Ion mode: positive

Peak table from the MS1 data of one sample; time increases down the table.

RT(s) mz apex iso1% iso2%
1077 387.820 9.1e0 - -
1077 115.970 3.8e1 - -
1077 494.821 3.5e1 - -
1077 153.985 2.2e1 - -
1077 127.457 1.6e1 - -
1078 512.827 3.3e1 - -
1078 153.962 2.3e1 - -
1078 300.907 2.0e1 - -
1078 187.963 1.4e1 - -
1078 201.001 1.4e1 - -
1078 160.969 1.3e1 - -
1078 304.899 4.8e1 - -
1078 262.868 3.9e1 - -
1078 138.998 2.7e1 - -
1079 263.873 4.4e1 - -
1079 243.899 9.1e0 - -
1079 131.936 2.3e1 - -
1079 244.873 1.8e1 - -
1080 148.470 1.3e1 - -
1080 276.901 3.3e1 - -
1080 146.976 2.0e1 - -
1080 103.959 1.1e1 - -
1081 117.940 2.7e1 - -
1081 180.990 1.7e1 - -
1081 136.466 1.6e1 - -
1081 285.900 1.6e1 - -
1081 148.475 1.3e1 - -
1081 117.967 1.3e1 - -
1082 480.722 2.2e1 - -
1082 277.871 1.8e1 - -
1082 143.047 1.3e1 - -
1082 125.973 9.2e0 - -
1082 304.895 3.9e1 - -
1082 334.789 1.6e1 - -
1082 238.371 1.6e1 - -
1082 160.976 1.1e1 - -
1083 185.924 1.5e1 - -
1084 507.724 9.1e0 - -
1084 117.938 2.9e1 - -
1084 242.892 1.3e1 - -
1084 125.473 1.1e1 - -
1085 303.887 3.8e1 - -
1085 318.802 3.7e1 - -
1085 293.854 1.4e1 - -
1085 155.995 1.3e1 - -
1085 140.958 2.3e1 - -
1085 365.799 1.2e1 - -
1086 145.935 4.4e1 - -
1086 361.799 2.2e1 - -
1086 127.965 1.6e1 - -
1086 152.999 1.2e1 - -
1086 235.876 1.0e1 - -
1087 260.876 1.9e1 - -
1087 412.786 9.1e0 - -
1087 552.654 9.1e0 - -
1087 125.968 1.4e1 - -
1088 117.942 2.8e1 - -
1088 185.926 1.0e1 - -
1088 263.871 3.4e1 - -
1088 480.728 2.8e1 43 -
1088 262.871 1.6e1 - -
1088 230.894 1.5e1 - -
1088 334.802 9.1e0 - -
1089 453.785 3.2e1 - -
1089 143.965 4.3e1 - -
1089 525.729 1.1e1 - -
1089 598.663 9.1e0 - -
1090 244.874 3.6e1 - -
1090 126.959 1.2e1 - -
1091 318.805 2.6e1 - -
1091 361.808 1.4e1 - -
1091 464.743 9.1e0 - -
1092 112.960 3.8e1 - -
1092 304.899 3.1e1 - -
1092 480.719 2.0e1 - -
1092 597.656 9.1e0 - -
1092 140.963 2.0e1 - -
1093 247.872 1.9e1 - -
1093 131.980 1.4e1 - -
1093 149.953 1.3e1 - -
1093 481.731 1.2e1 - -
1094 305.896 1.3e1 - -
1094 303.889 2.0e1 - -
1094 108.962 1.0e1 - -
1095 291.873 1.2e1 - -
1095 264.883 9.1e0 - -
1096 318.794 1.9e1 - -
1096 248.879 1.2e1 - -
1096 254.864 9.1e0 - -
1097 509.734 1.6e1 - -
1098 158.004 1.9e1 - -
1098 235.876 1.2e1 - -
1098 115.973 2.6e1 - -
1099 287.893 3.3e1 - -
1099 242.899 9.1e0 - -
1100 186.961 4.9e1 - -
1101 408.794 3.6e1 - -
1101 193.930 1.8e1 - -
1101 145.964 1.5e1 - -
1103 102.014 1.1e1 - -
